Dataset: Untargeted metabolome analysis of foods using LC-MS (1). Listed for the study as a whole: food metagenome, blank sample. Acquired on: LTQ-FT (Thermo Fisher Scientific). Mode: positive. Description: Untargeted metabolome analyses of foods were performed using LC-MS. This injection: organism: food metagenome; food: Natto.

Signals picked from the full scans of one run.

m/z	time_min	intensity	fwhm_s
372.187	12.28	1.9e5	13
398.203	12.30	5.8e5	11
205.118	12.30	2.5e5	12
743.331	12.32	3.8e5	18
490.287	12.32	3.3e5	12
501.314	12.34	4.2e5	11
959.356	12.34	2.1e5	12
274.140	12.34	2.1e5	13
320.145	12.34	2.0e5	12
205.118	12.36	4.0e5	7
432.245	12.36	2.6e5	11
690.515	12.36	2.2e5	9
709.287	12.36	2.1e5	12
601.240	12.36	1.9e5	12
308.656	12.39	2.0e5	9
533.220	12.39	1.9e5	12
747.363	12.41	3.9e5	12
526.250	12.45	6.0e5	12
599.278	12.45	2.1e5	12
561.277	12.50	4.5e5	15
306.159	12.50	3.4e5	12
352.198	12.50	3.2e5	16
281.142	12.52	2.4e5	12
443.225	12.54	4.3e5	15
246.143	12.54	2.9e5	8
613.788	12.54	1.9e5	20
245.113	12.56	3.3e5	9
273.155	12.56	2.3e5	9
490.250	12.56	2.2e5	9
491.282	12.59	4.2e5	9
750.314	12.59	2.4e5	12
690.540	12.59	2.3e5	8
776.378	12.61	7.8e5	12
405.161	12.61	6.3e5	12
536.282	12.65	4.8e5	12
518.272	12.65	2.7e5	9
389.239	12.65	2.4e5	12
417.245	12.68	2.3e5	11
789.168	12.68	2.0e5	11
345.177	12.70	3.2e5	15
